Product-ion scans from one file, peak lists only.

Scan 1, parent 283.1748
M/Z | height
---: | ---:
233.175 | 0.54
175.133 | 1.00
157.122 | 0.26
103.076 | 0.89
100.076 | 0.62
87.045 | 0.27
57.034 | 0.34

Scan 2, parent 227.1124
M/Z | height
---: | ---:
177.112 | 0.73
133.086 | 0.93
130.087 | 0.45
117.091 | 0.60
97.102 | 0.30
89.060 | 1.00

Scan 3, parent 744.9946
M/Z | height
---: | ---:
694.995 | 0.25
327.202 | 0.28
283.175 | 0.33
243.152 | 0.38
221.139 | 0.67
199.125 | 0.49
177.112 | 0.82
133.086 | 1.00

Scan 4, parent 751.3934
M/Z | height
---: | ---:
701.393 | 0.39
697.472 | 0.39
657.367 | 0.28
375.200 | 0.29
333.189 | 0.31
276.156 | 0.35
265.164 | 0.22
188.103 | 0.75
161.117 | 0.24
133.086 | 1.00

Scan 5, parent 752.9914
M/Z | height
---: | ---:
702.991 | 0.32
357.336 | 0.46
313.310 | 0.56
269.284 | 0.28
239.149 | 0.26
225.258 | 0.23
219.123 | 0.25
177.112 | 1.00
155.099 | 0.31
131.070 | 0.34

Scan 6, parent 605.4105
M/Z | height
---: | ---:
555.411 | 0.54
177.112 | 0.75
161.117 | 0.25
141.164 | 0.53
133.086 | 0.99
130.086 | 0.45
89.060 | 1.00
85.102 | 0.72

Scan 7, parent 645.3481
M/Z | height
---: | ---:
595.348 | 0.69
491.285 | 0.29
269.154 | 0.48
221.138 | 0.36
175.097 | 0.24
133.086 | 1.00
130.086 | 0.31
121.065 | 0.33
103.055 | 0.47
87.045 | 0.32
79.055 | 0.43

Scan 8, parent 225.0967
M/Z | height
---: | ---:
175.097 | 0.23
133.086 | 1.00
117.091 | 0.39
85.102 | 0.36

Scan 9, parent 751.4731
M/Z | height
---: | ---:
701.473 | 0.27
219.123 | 1.00
144.066 | 0.38

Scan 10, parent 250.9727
M/Z | height
---: | ---:
200.973 | 0.45
178.058 | 0.34
150.027 | 0.48
145.123 | 0.75
133.086 | 1.00
130.087 | 0.30
83.086 | 0.30
57.071 | 0.49

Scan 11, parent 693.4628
M/Z | height
---: | ---:
643.463 | 0.31
309.191 | 0.23
273.243 | 0.68
229.217 | 0.81
221.139 | 0.40
177.112 | 0.76
161.117 | 0.48
133.086 | 1.00
130.086 | 0.45
117.091 | 0.71
85.102 | 0.72
71.086 | 0.66

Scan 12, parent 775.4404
M/Z | height
---: | ---:
725.440 | 1.00
582.354 | 0.23
371.228 | 0.37
341.342 | 0.79
325.266 | 0.26
295.691 | 0.24
253.289 | 0.31
243.152 | 0.70
223.155 | 0.30
199.125 | 0.89
175.097 | 0.54
169.195 | 0.25
131.070 | 0.49
125.133 | 0.29
111.117 | 0.40

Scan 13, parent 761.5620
M/Z | height
---: | ---:
711.562 | 0.55
177.112 | 0.75
161.117 | 0.24
133.086 | 1.00
117.091 | 0.38
89.060 | 0.92
71.086 | 0.43

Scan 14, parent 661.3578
M/Z | height
---: | ---:
611.358 | 0.46
329.190 | 0.29
269.154 | 0.22
177.112 | 0.40
133.086 | 0.53
105.070 | 1.00

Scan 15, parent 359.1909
M/Z | height
---: | ---:
309.191 | 0.26
265.165 | 0.23
205.144 | 0.22
177.112 | 0.78
175.097 | 0.29
133.086 | 1.00
130.086 | 0.49
85.102 | 0.86
83.086 | 0.34
57.071 | 0.70

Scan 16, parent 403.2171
M/Z | height
---: | ---:
353.217 | 0.45
341.777 | 0.30
309.191 | 0.40
269.284 | 0.34
243.152 | 0.57
225.258 | 0.28
221.139 | 1.00
175.097 | 0.44
161.117 | 0.45
125.133 | 0.24

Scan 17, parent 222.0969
M/Z | height
---: | ---:
172.097 | 0.31
100.076 | 0.30
59.050 | 1.00

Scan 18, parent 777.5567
M/Z | height
---: | ---:
727.557 | 0.52
221.139 | 0.39
177.112 | 0.75
133.086 | 1.00
117.091 | 0.46
97.102 | 0.28
85.102 | 0.39
71.086 | 0.45

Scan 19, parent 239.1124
M/Z | height
---: | ---:
189.112 | 0.54
172.097 | 0.27
117.091 | 0.52
59.050 | 1.00

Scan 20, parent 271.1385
M/Z | height
---: | ---:
221.139 | 0.36
213.221 | 0.32
177.112 | 0.72
133.086 | 0.93
130.086 | 0.45
117.091 | 0.60
111.117 | 0.28
97.101 | 0.30
89.060 | 1.00
85.102 | 0.51
57.071 | 0.59

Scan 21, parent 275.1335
M/Z | height
---: | ---:
225.134 | 0.61
197.065 | 0.35
145.086 | 0.43
121.102 | 0.32
95.086 | 0.38
93.070 | 0.28
85.011 | 0.29
57.034 | 1.00

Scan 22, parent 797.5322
M/Z | height
---: | ---:
747.532 | 0.40
739.020 | 0.25
341.341 | 0.43
327.201 | 0.28
283.175 | 0.32
265.165 | 0.30
221.138 | 0.66
199.125 | 0.47
177.112 | 0.83
133.086 | 1.00

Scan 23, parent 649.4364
M/Z | height
---: | ---:
599.436 | 0.64
459.280 | 0.69
265.165 | 0.29
221.138 | 0.60
141.164 | 0.77
117.091 | 0.55
99.117 | 0.49
85.102 | 1.00
71.086 | 0.89

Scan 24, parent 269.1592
M/Z | height
---: | ---:
219.159 | 0.25
175.133 | 0.42
172.097 | 0.32
100.076 | 0.29
59.050 | 1.00

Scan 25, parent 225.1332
M/Z | height
---: | ---:
175.133 | 0.25
131.070 | 1.00
103.076 | 0.22
59.050 | 0.72

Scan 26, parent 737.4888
M/Z | height
---: | ---:
687.489 | 0.26
229.216 | 0.76
221.139 | 0.39
177.112 | 0.76
133.086 | 1.00
130.086 | 0.43
99.117 | 0.28
83.086 | 0.27
71.086 | 0.63

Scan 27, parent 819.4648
M/Z | height
---: | ---:
769.465 | 0.32
327.201 | 0.34
283.175 | 0.39
239.149 | 0.25
219.123 | 0.26
199.125 | 0.56
177.112 | 1.00
155.099 | 0.27
131.070 | 0.34

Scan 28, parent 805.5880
M/Z | height
---: | ---:
755.588 | 0.48
283.176 | 0.27
221.139 | 0.37
133.086 | 1.00
97.102 | 0.29
87.045 | 0.31

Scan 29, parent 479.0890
M/Z | height
---: | ---:
429.089 | 0.93
415.037 | 0.34
342.997 | 0.24
322.078 | 0.33
297.083 | 0.54
283.031 | 0.54
266.999 | 0.77
225.043 | 1.00
149.045 | 0.32
61.011 | 0.23

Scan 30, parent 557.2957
M/Z | height
---: | ---:
507.296 | 0.27
463.270 | 0.28
373.216 | 0.50
329.190 | 0.56
313.180 | 0.34
269.154 | 0.42
221.139 | 0.36
133.086 | 1.00
105.045 | 0.33
95.050 | 0.40
87.045 | 0.35

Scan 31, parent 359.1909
M/Z | height
---: | ---:
309.191 | 0.25
265.165 | 0.22
229.217 | 1.00
221.139 | 0.47
177.112 | 0.83
161.117 | 0.66
130.086 | 0.54
117.091 | 0.96
107.071 | 0.23
85.102 | 0.90
83.086 | 0.37
57.071 | 0.80

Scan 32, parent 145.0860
M/Z | height
---: | ---:
95.086 | 0.48
79.055 | 0.44
55.055 | 1.00

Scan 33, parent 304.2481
M/Z | height
---: | ---:
254.248 | 0.28
213.221 | 0.36
177.112 | 1.00
130.086 | 0.57
85.102 | 0.56

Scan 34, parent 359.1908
M/Z | height
---: | ---:
309.191 | 0.40
265.165 | 0.34
221.139 | 0.68
175.097 | 0.45
161.117 | 0.51
130.087 | 0.82
125.133 | 0.32
115.076 | 0.32
85.102 | 0.69
83.086 | 0.43
69.071 | 0.33
59.050 | 1.00

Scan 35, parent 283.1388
M/Z | height
---: | ---:
233.139 | 1.00
158.118 | 0.28
157.086 | 0.34
115.076 | 0.36
77.060 | 0.28

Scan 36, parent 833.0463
M/Z | height
---: | ---:
783.046 | 0.68
459.280 | 0.31
371.228 | 0.50
327.202 | 0.73
297.315 | 0.60
243.152 | 1.00
212.133 | 0.30
205.144 | 0.25
195.123 | 0.29
175.097 | 0.79
169.195 | 0.32
159.102 | 0.37
146.094 | 0.31
131.070 | 0.78
125.133 | 0.41
113.060 | 0.52

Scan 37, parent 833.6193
M/Z | height
---: | ---:
783.619 | 0.28
459.279 | 0.26
265.164 | 0.26
221.139 | 0.60
161.117 | 0.39
130.086 | 0.66
117.091 | 0.56
114.092 | 0.22
99.117 | 0.46
85.102 | 1.00
71.086 | 0.93

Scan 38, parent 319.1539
M/Z | height
---: | ---:
269.154 | 0.29
221.139 | 0.23
177.112 | 0.49
131.086 | 0.22
105.070 | 1.00
89.060 | 0.57

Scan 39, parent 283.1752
M/Z | height
---: | ---:
233.175 | 0.47
175.133 | 0.79
172.097 | 0.51
117.091 | 1.00
100.076 | 0.58

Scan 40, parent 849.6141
M/Z | height
---: | ---:
799.614 | 0.46
385.368 | 0.36
283.175 | 0.26
161.117 | 0.28
133.086 | 1.00
97.102 | 0.30
89.060 | 0.95
85.102 | 0.39

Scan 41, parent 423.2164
M/Z | height
---: | ---:
373.216 | 0.31
329.190 | 0.39
269.154 | 0.22
133.086 | 0.63
105.070 | 1.00
79.055 | 0.29

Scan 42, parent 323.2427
M/Z | height
---: | ---:
273.243 | 0.39
257.248 | 0.95
213.221 | 0.51
175.097 | 0.57
130.086 | 0.89
127.148 | 0.26
117.091 | 1.00
107.071 | 0.29
97.102 | 0.46
85.102 | 0.86
71.086 | 0.92
59.050 | 0.22

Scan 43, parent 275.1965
M/Z | height
---: | ---:
225.196 | 1.00
113.071 | 0.43
67.055 | 0.25

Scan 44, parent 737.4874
M/Z | height
---: | ---:
687.487 | 0.37
265.165 | 0.25
221.139 | 0.48
175.097 | 0.35
161.117 | 0.72
130.087 | 0.63
117.091 | 1.00
85.102 | 0.98
83.086 | 0.39
71.086 | 0.88
69.071 | 0.23

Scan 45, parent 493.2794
M/Z | height
---: | ---:
443.279 | 0.24
337.201 | 0.53
275.164 | 0.27
265.180 | 0.23
247.170 | 0.83
241.144 | 0.26
151.112 | 1.00
149.096 | 0.38
135.081 | 0.37
123.081 | 0.32
119.086 | 0.25
109.065 | 0.72
105.070 | 0.32
93.070 | 0.36
91.055 | 0.33
79.055 | 0.31
67.055 | 0.41

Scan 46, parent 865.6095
M/Z | height
---: | ---:
815.609 | 0.42
313.310 | 0.45
221.139 | 0.34
177.112 | 0.72
161.117 | 0.28
133.086 | 1.00
117.091 | 0.41
85.102 | 0.38
83.086 | 0.23
71.086 | 0.43

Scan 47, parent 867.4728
M/Z | height
---: | ---:
817.473 | 1.00
349.198 | 0.56
223.131 | 0.57

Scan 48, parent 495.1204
M/Z | height
---: | ---:
445.120 | 0.94
415.037 | 0.49
342.998 | 0.27
341.018 | 0.26
297.083 | 0.75
281.051 | 0.36
266.999 | 0.81
250.038 | 0.31
225.043 | 1.00
221.085 | 0.24
149.045 | 0.36
102.037 | 0.28

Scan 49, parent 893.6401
M/Z | height
---: | ---:
843.640 | 0.40
177.112 | 0.74
161.117 | 0.28
133.086 | 1.00
117.091 | 0.43
97.102 | 0.31
89.060 | 0.94
85.102 | 0.39
71.086 | 0.44

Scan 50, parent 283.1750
M/Z | height
---: | ---:
233.175 | 0.49
175.133 | 0.76
117.091 | 1.00

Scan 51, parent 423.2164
M/Z | height
---: | ---:
373.216 | 0.31
329.190 | 0.40
177.112 | 0.46
133.086 | 0.63
105.070 | 1.00

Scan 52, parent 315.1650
M/Z | height
---: | ---:
265.165 | 0.27
226.217 | 0.69
221.139 | 0.48
205.144 | 0.31
177.112 | 1.00
161.117 | 0.71
157.086 | 0.23
130.086 | 0.64
129.091 | 0.38
107.070 | 0.23
85.102 | 0.96
83.086 | 0.37
69.071 | 0.24

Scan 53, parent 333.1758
M/Z | height
---: | ---:
283.176 | 0.25
221.139 | 0.35
175.097 | 0.28
133.086 | 1.00
87.045 | 0.38
85.102 | 0.37
71.086 | 0.43

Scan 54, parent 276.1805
M/Z | height
---: | ---:
226.180 | 1.00
163.148 | 0.32
93.070 | 0.23
79.055 | 0.23

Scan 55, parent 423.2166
M/Z | height
---: | ---:
373.217 | 0.41
177.112 | 0.46
133.086 | 0.64
105.070 | 1.00
95.050 | 0.25
87.045 | 0.26
79.055 | 0.33

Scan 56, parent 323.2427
M/Z | height
---: | ---:
273.243 | 0.55
226.217 | 0.40
221.139 | 0.35
185.190 | 0.34
177.112 | 0.72
133.086 | 1.00
130.086 | 0.43
117.091 | 0.63
99.117 | 0.24
85.102 | 0.56
83.086 | 0.25

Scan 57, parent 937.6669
M/Z | height
---: | ---:
887.667 | 0.45
130.086 | 0.50
117.091 | 0.48
97.102 | 0.32
89.060 | 1.00
85.102 | 0.40

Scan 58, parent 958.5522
M/Z | height
---: | ---:
908.552 | 0.25
329.190 | 0.45
251.143 | 0.23
131.086 | 0.24
105.070 | 1.00
95.050 | 0.24
89.060 | 0.56

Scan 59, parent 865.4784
M/Z | height
---: | ---:
815.478 | 0.29
373.217 | 0.66
329.190 | 0.28
283.176 | 0.23
221.139 | 0.32
177.112 | 0.70
133.086 | 1.00
121.065 | 0.26
103.055 | 0.47
79.055 | 0.42

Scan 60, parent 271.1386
M/Z | height
---: | ---:
221.139 | 0.36
177.112 | 0.71
133.086 | 1.00
117.091 | 0.61
99.117 | 0.23
85.102 | 0.55

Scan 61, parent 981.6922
M/Z | height
---: | ---:
931.692 | 0.38
221.139 | 0.37
177.112 | 0.73
161.117 | 0.30
133.086 | 1.00
130.086 | 0.45
117.091 | 0.45
111.117 | 0.25
97.102 | 0.29
89.060 | 0.94
85.102 | 0.37

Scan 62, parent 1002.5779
M/Z | height
---: | ---:
952.578 | 0.29
373.217 | 0.31
329.190 | 0.48
251.143 | 0.24
177.112 | 0.48
131.086 | 0.24
105.070 | 1.00
87.045 | 0.26
79.055 | 0.32

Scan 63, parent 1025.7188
M/Z | height
---: | ---:
975.719 | 0.41
385.368 | 0.35
161.117 | 0.32
133.086 | 1.00
130.086 | 0.47
97.102 | 0.28
87.045 | 0.41
